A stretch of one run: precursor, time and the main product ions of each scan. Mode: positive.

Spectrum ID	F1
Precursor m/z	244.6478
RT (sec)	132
|mass/charge|intensity (%)|
|:---|:---|
|84.0809|28|
|103.0541|20|
|104.0564|4|
|120.0812|100|
|121.0843|10|
|129.1027|13|
|130.0858|35|
|131.0910|7|
|147.1132|19|
|217.1331|14|

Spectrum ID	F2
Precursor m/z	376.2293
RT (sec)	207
|mass/charge|intensity (%)|
|:---|:---|
|86.0984|5|
|120.0829|59|
|183.1526|29|
|188.0724|6|
|211.1489|5|
|217.1375|13|
|229.1590|100|
|230.1615|9|
|245.1324|6|
|263.1442|11|

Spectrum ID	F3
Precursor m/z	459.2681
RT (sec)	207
|mass/charge|intensity (%)|
|:---|:---|
|98.0628|13|
|110.0731|8|
|126.0577|10|
|169.1362|35|
|183.1532|8|
|197.1322|25|
|263.1437|100|
|264.1470|14|
|360.1974|79|
|361.2002|17|

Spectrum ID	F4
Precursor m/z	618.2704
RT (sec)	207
|mass/charge|intensity (%)|
|:---|:---|
|167.0845|15|
|195.0800|15|
|217.1373|100|
|218.1414|14|
|245.1313|30|
|259.0790|27|
|328.1376|7|
|356.1313|14|
|360.1971|11|
|475.2073|11|

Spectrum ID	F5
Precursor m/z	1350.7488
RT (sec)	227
|mass/charge|intensity (%)|
|:---|:---|
|155.0828|12|
|215.1417|10|
|229.1577|85|
|230.1607|11|
|302.1534|12|
|376.2281|10|
|437.2072|10|
|530.3044|100|
|531.3079|32|
|550.2949|10|

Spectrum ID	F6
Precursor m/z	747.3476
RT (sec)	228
|mass/charge|intensity (%)|
|:---|:---|
|129.1036|10|
|147.1151|13|
|226.1578|13|
|229.1581|9|
|232.0693|6|
|244.1688|100|
|245.1716|11|
|357.1159|34|
|358.1168|7|
|747.3480|82|

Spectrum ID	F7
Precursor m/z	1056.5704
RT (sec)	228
|mass/charge|intensity (%)|
|:---|:---|
|229.1574|24|
|284.1277|48|
|397.2123|51|
|496.2814|27|
|530.3018|21|
|610.3242|26|
|625.3243|28|
|843.4556|100|
|844.4604|46|
|1056.5697|94|

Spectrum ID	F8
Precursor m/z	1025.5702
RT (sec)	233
|mass/charge|intensity (%)|
|:---|:---|
|342.1815|10|
|455.2656|13|
|583.3256|34|
|584.3265|12|
|781.4630|43|
|782.4652|19|
|827.4331|100|
|828.4355|44|
|829.4379|12|
|1025.5712|76|

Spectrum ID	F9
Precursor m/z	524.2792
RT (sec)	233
|mass/charge|intensity (%)|
|:---|:---|
|169.1340|34|
|171.1499|93|
|217.1346|34|
|229.1564|39|
|376.6839|65|
|377.1833|42|
|425.2084|100|
|425.7114|59|
|480.2600|30|
|508.2382|37|

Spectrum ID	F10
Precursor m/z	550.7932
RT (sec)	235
|mass/charge|intensity (%)|
|:---|:---|
|136.0761|35|
|155.0818|33|
|183.1496|38|
|217.1340|26|
|230.1140|100|
|235.1451|17|
|245.1283|17|
|252.1334|17|
|337.2239|36|
|365.2175|18|

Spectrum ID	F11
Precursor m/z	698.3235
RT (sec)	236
|mass/charge|intensity (%)|
|:---|:---|
|183.1505|47|
|211.1449|18|
|212.1010|18|
|217.0824|49|
|217.1348|24|
|229.1547|100|
|230.1582|23|
|245.1281|20|
|457.2614|20|
|462.2354|16|

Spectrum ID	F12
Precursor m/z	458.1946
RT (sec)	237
|mass/charge|intensity (%)|
|:---|:---|
|86.0961|7|
|110.0707|6|
|120.0826|6|
|129.1029|6|
|154.0501|11|
|183.1495|10|
|202.0531|12|
|229.1543|100|
|230.1561|14|
|263.1392|6|

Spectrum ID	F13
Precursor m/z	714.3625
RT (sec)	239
|mass/charge|intensity (%)|
|:---|:---|
|147.0762|27|
|183.1493|16|
|211.1423|8|
|227.1022|12|
|229.1542|15|
|230.1125|9|
|244.1285|100|
|245.1314|16|
|337.2228|14|
|365.2167|12|

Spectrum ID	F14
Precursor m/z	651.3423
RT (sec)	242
|mass/charge|intensity (%)|
|:---|:---|
|167.0836|8|
|183.1522|7|
|184.1110|11|
|211.1462|10|
|212.1051|43|
|229.1572|100|
|230.1590|14|
|244.1344|7|
|309.1491|12|
|440.2530|17|

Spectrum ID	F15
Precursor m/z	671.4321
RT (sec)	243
|mass/charge|intensity (%)|
|:---|:---|
|120.0846|5|
|217.1407|9|
|245.1361|9|
|279.1780|7|
|360.2016|5|
|376.2340|16|
|377.2360|4|
|473.2905|100|
|474.2930|26|
|475.2930|4|

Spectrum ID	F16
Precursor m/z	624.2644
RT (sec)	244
|mass/charge|intensity (%)|
|:---|:---|
|215.1464|5|
|217.1394|5|
|229.1606|9|
|380.1346|8|
|481.2002|7|
|527.2067|23|
|528.2161|6|
|540.0208|6|
|622.0464|51|
|624.2639|100|

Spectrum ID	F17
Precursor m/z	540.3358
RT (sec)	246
|mass/charge|intensity (%)|
|:---|:---|
|120.0823|32|
|167.1227|25|
|183.1545|26|
|195.1204|35|
|229.1620|100|
|230.1221|23|
|230.1667|62|
|326.2176|36|
|327.2226|31|
|342.1893|35|

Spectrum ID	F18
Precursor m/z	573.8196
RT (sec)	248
|mass/charge|intensity (%)|
|:---|:---|
|116.0728|28|
|171.1516|86|
|199.1447|27|
|217.1358|36|
|229.1582|27|
|376.2281|27|
|426.2224|36|
|473.2818|39|
|474.7495|100|
|475.2500|70|

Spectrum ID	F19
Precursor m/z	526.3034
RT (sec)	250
|mass/charge|intensity (%)|
|:---|:---|
|144.0820|26|
|158.0830|26|
|171.0925|85|
|181.0997|36|
|215.1394|84|
|227.1559|100|
|284.1758|26|
|312.1699|45|
|395.2281|69|
|413.2207|53|

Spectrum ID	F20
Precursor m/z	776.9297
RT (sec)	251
|mass/charge|intensity (%)|
|:---|:---|
|169.1343|13|
|197.1291|21|
|230.1151|27|
|245.1144|100|
|246.1181|15|
|296.1974|15|
|455.2685|11|
|474.2785|10|
|583.3259|22|
|725.4207|14|

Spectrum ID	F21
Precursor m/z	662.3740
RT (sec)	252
|mass/charge|intensity (%)|
|:---|:---|
|245.1145|100|
|246.1176|17|
|296.1985|11|
|298.1761|17|
|342.1815|11|
|397.2462|14|
|455.2650|11|
|496.3151|17|
|583.3256|13|
|584.3290|8|

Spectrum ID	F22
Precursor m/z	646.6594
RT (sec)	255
|mass/charge|intensity (%)|
|:---|:---|
|120.0796|82|
|183.1486|75|
|211.1421|67|
|229.1538|59|
|266.1269|64|
|278.1474|55|
|296.1578|50|
|331.1579|50|
|428.2125|100|
|429.2149|47|

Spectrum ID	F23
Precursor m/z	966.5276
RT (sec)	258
|mass/charge|intensity (%)|
|:---|:---|
|169.1349|6|
|197.1274|4|
|263.1369|16|
|360.1916|100|
|361.1948|16|
|409.2054|13|
|459.2643|6|
|480.2835|6|
|508.2786|20|
|607.3470|8|

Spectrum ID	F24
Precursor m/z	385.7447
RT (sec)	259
|mass/charge|intensity (%)|
|:---|:---|
|120.0811|100|
|121.0853|21|
|171.1507|70|
|183.0921|21|
|195.1117|20|
|197.1276|40|
|199.1447|98|
|217.1353|32|
|296.2029|19|
|384.1693|38|

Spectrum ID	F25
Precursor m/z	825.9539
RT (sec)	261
|mass/charge|intensity (%)|
|:---|:---|
|197.1281|55|
|199.1063|34|
|213.0851|23|
|227.1004|45|
|230.1120|43|
|296.1939|44|
|344.1779|100|
|583.3172|61|
|707.4033|32|
|725.4126|38|

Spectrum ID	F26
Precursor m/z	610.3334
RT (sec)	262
|mass/charge|intensity (%)|
|:---|:---|
|119.0800|54|
|195.0756|47|
|197.1291|34|
|202.1176|29|
|213.0862|26|
|230.1118|100|
|245.1291|28|
|331.1581|29|
|473.2715|33|
|495.2559|53|

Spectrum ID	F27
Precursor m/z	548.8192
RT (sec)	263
|mass/charge|intensity (%)|
|:---|:---|
|120.0804|52|
|140.0703|52|
|169.1310|100|
|195.1107|43|
|197.1262|96|
|217.1306|80|
|279.1682|47|
|296.1933|97|
|376.2197|54|
|473.2725|92|

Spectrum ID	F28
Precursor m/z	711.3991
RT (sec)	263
|mass/charge|intensity (%)|
|:---|:---|
|199.1051|49|
|201.1198|17|
|227.1011|33|
|229.1164|23|
|247.1226|20|
|298.1771|23|
|344.1782|100|
|397.2422|27|
|496.3033|38|
|583.3180|24|

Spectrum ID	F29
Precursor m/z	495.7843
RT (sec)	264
|mass/charge|intensity (%)|
|:---|:---|
|169.1342|100|
|171.1126|45|
|197.1274|67|
|199.1078|66|
|296.1971|35|
|298.1764|35|
|382.1725|52|
|433.2406|32|
|481.2367|32|
|490.2994|57|

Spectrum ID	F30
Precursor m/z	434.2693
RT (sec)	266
|mass/charge|intensity (%)|
|:---|:---|
|120.0807|22|
|169.1330|68|
|184.1380|15|
|197.1284|98|
|198.1315|17|
|296.1949|100|
|297.1971|17|
|393.2484|24|
|395.2635|55|
|396.2675|14|

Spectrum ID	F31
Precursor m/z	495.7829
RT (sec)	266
|mass/charge|intensity (%)|
|:---|:---|
|120.0805|27|
|169.1340|100|
|171.1135|46|
|197.1303|27|
|229.1530|35|
|259.1314|28|
|280.1622|24|
|433.2422|33|
|445.7605|23|
|490.2965|28|

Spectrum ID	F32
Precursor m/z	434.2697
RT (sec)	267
|mass/charge|intensity (%)|
|:---|:---|
|169.1335|64|
|184.1379|19|
|197.1279|94|
|198.1294|26|
|217.1319|17|
|296.1961|100|
|367.2711|30|
|393.2506|21|
|395.2643|63|
|396.2617|15|

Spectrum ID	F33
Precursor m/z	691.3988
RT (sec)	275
|mass/charge|intensity (%)|
|:---|:---|
|86.0966|40|
|199.1074|48|
|217.1330|41|
|227.1012|100|
|229.1175|50|
|245.1264|50|
|344.1800|84|
|455.2610|56|
|583.3192|100|
|584.3217|57|

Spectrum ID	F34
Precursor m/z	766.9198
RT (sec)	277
|mass/charge|intensity (%)|
|:---|:---|
|169.1340|64|
|229.1492|50|
|310.1399|49|
|342.1810|52|
|344.1786|100|
|381.2104|67|
|409.2068|73|
|455.2643|58|
|508.2746|53|
|583.3235|64|

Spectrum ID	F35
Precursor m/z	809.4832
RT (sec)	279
|mass/charge|intensity (%)|
|:---|:---|
|183.1507|8|
|211.1421|11|
|217.1328|13|
|245.1287|16|
|342.1803|8|
|376.2215|19|
|409.2362|8|
|473.2740|100|
|474.2792|32|
|751.4317|10|

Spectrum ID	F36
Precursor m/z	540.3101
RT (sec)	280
|mass/charge|intensity (%)|
|:---|:---|
|120.0804|64|
|169.1333|100|
|197.1274|60|
|217.1336|44|
|296.1965|56|
|310.1383|53|
|342.1763|42|
|395.2628|65|
|409.2066|74|
|473.2748|58|

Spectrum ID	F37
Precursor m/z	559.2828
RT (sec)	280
|mass/charge|intensity (%)|
|:---|:---|
|120.0808|86|
|407.1949|43|
|429.2056|52|
|429.7065|43|
|457.7240|41|
|480.7276|34|
|481.2315|50|
|502.7401|100|
|503.2401|79|
|559.2830|92|

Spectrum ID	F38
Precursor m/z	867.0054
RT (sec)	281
|mass/charge|intensity (%)|
|:---|:---|
|197.1301|6|
|200.1379|8|
|245.1282|16|
|308.1927|10|
|342.1799|9|
|376.2229|18|
|377.2262|6|
|473.2746|100|
|474.2762|36|
|475.2805|8|

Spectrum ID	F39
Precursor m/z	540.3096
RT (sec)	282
|mass/charge|intensity (%)|
|:---|:---|
|120.0806|58|
|169.1338|100|
|197.1284|74|
|217.1333|53|
|245.1285|36|
|296.1961|56|
|381.2131|38|
|395.2612|54|
|409.2067|66|
|473.2733|59|

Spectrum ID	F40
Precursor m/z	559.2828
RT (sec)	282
|mass/charge|intensity (%)|
|:---|:---|
|120.0818|56|
|407.1954|39|
|429.2053|69|
|429.7107|30|
|458.2308|29|
|480.7307|43|
|502.7409|100|
|503.2419|47|
|503.7452|40|
|559.2811|50|

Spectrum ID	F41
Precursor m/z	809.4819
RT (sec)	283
|mass/charge|intensity (%)|
|:---|:---|
|183.1483|9|
|217.1339|8|
|279.1686|14|
|360.1897|8|
|376.2224|26|
|473.2741|100|
|474.2792|26|
|475.2772|8|
|572.3415|8|
|751.4353|10|

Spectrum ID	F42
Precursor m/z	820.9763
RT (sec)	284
|mass/charge|intensity (%)|
|:---|:---|
|120.0801|27|
|183.1486|34|
|211.1468|42|
|217.1310|27|
|244.1297|28|
|473.2763|100|
|474.2784|26|
|763.9289|60|
|764.4226|84|
|764.9294|25|

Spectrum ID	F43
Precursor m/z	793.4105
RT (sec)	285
|mass/charge|intensity (%)|
|:---|:---|
|244.1294|3|
|312.1509|2|
|473.2772|3|
|496.2686|3|
|580.3135|2|
|680.3260|11|
|681.3279|4|
|693.4011|3|
|694.4060|5|
|793.4103|100|

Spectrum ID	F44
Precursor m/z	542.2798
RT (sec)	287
|mass/charge|intensity (%)|
|:---|:---|
|116.0708|73|
|136.0770|58|
|155.0797|41|
|183.1478|32|
|213.0857|56|
|229.1552|100|
|245.1296|31|
|261.1341|29|
|263.1350|33|
|408.1997|30|

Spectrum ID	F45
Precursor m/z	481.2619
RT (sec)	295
|mass/charge|intensity (%)|
|:---|:---|
|147.0771|14|
|161.0944|20|
|172.0962|22|
|188.0690|22|
|278.1308|12|
|288.1031|18|
|289.0979|13|
|306.1172|20|
|408.1821|12|
|481.2596|100|

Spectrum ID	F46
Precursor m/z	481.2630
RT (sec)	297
|mass/charge|intensity (%)|
|:---|:---|
|110.0715|24|
|120.0863|17|
|129.0717|14|
|130.0627|29|
|144.0776|15|
|172.1000|24|
|188.0707|39|
|194.1920|17|
|277.1251|18|
|481.2625|100|

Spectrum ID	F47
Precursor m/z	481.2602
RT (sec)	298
|mass/charge|intensity (%)|
|:---|:---|
|88.0445|11|
|110.0704|13|
|155.0865|17|
|172.0950|24|
|183.1534|14|
|188.0714|11|
|195.0740|12|
|241.9716|10|
|341.2258|11|
|481.2586|100|

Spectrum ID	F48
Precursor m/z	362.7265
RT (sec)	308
|mass/charge|intensity (%)|
|:---|:---|
|130.0682|22|
|159.0903|32|
|183.1444|17|
|199.0828|17|
|212.0673|20|
|225.1717|26|
|233.1879|100|
|234.1901|32|
|270.1934|25|
|302.1073|20|

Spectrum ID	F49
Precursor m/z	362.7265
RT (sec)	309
|mass/charge|intensity (%)|
|:---|:---|
|112.0870|11|
|120.0809|13|
|157.1107|11|
|159.0925|13|
|183.0654|11|
|183.1483|10|
|184.1091|9|
|225.1695|25|
|233.1891|100|
|234.1932|11|

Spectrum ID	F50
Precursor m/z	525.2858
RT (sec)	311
|mass/charge|intensity (%)|
|:---|:---|
|84.0818|17|
|105.0725|13|
|110.0695|13|
|129.1013|15|
|243.9206|19|
|289.0905|14|
|308.0550|19|
|373.1282|13|
|395.1436|12|
|525.2869|100|

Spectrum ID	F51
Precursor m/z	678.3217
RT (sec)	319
|mass/charge|intensity (%)|
|:---|:---|
|183.1493|79|
|211.1435|75|
|229.1547|14|
|258.0519|33|
|325.1300|100|
|326.1350|28|
|326.2078|20|
|353.1238|63|
|354.1271|19|
|450.1763|17|

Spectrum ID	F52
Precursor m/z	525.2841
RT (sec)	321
|mass/charge|intensity (%)|
|:---|:---|
|112.1125|9|
|130.0811|12|
|131.0055|16|
|156.0774|12|
|181.0888|10|
|217.0952|10|
|249.1895|11|
|280.1465|9|
|378.0302|10|
|525.2877|100|

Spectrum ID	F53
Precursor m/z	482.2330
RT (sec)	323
|mass/charge|intensity (%)|
|:---|:---|
|117.0693|5|
|144.0802|100|
|145.0838|26|
|146.0620|5|
|161.0942|10|
|188.0707|8|
|189.0710|6|
|194.1893|11|
|339.1596|38|
|340.1642|7|

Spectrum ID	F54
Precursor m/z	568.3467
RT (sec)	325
|mass/charge|intensity (%)|
|:---|:---|
|130.0650|36|
|141.1016|51|
|144.0823|32|
|252.1722|100|
|266.1898|95|
|267.1922|34|
|268.2051|35|
|272.1714|53|
|278.1891|68|
|408.3012|55|

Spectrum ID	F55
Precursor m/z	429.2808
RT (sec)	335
|mass/charge|intensity (%)|
|:---|:---|
|86.0987|6|
|90.9763|6|
|110.0780|6|
|133.0661|7|
|133.9406|6|
|247.1287|6|
|334.1845|6|
|387.2297|14|
|388.2386|8|
|429.2813|100|

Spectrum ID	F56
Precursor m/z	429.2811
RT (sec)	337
|mass/charge|intensity (%)|
|:---|:---|
|81.0671|13|
|110.0696|20|
|129.1041|12|
|133.0647|42|
|197.1645|16|
|248.0795|14|
|336.9629|13|
|374.2322|13|
|389.8858|14|
|429.2800|100|

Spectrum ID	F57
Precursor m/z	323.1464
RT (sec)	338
|mass/charge|intensity (%)|
|:---|:---|
|110.0676|13|
|124.1114|8|
|157.1057|10|
|203.0131|8|
|213.0819|10|
|222.8866|10|
|251.1226|33|
|271.0929|11|
|278.0198|16|
|323.1459|100|

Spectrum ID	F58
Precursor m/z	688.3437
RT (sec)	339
|mass/charge|intensity (%)|
|:---|:---|
|116.0693|25|
|183.1476|77|
|211.1430|59|
|268.0698|29|
|326.2098|21|
|335.1488|100|
|336.1544|24|
|336.2047|16|
|363.1429|64|
|364.1476|25|

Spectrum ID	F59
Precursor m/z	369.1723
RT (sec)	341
|mass/charge|intensity (%)|
|:---|:---|
|193.0770|25|
|208.1271|9|
|220.0888|31|
|221.0950|41|
|222.1022|12|
|225.1031|10|
|237.0894|11|
|252.1151|13|
|337.1457|100|
|338.1483|23|

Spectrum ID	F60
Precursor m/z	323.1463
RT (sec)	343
|mass/charge|intensity (%)|
|:---|:---|
|99.0844|14|
|136.9322|15|
|210.9606|14|
|211.1078|16|
|216.8973|14|
|231.0895|13|
|251.1259|35|
|252.1227|14|
|264.1657|13|
|323.1468|100|

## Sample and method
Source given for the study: environmental samples
MS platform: maXis
Preparation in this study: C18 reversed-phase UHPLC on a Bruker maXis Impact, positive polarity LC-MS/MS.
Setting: cave
Material: bacterial isolate
Study: Cave Bacteria Metabolic Profiling
Tags: Cave Bacteria
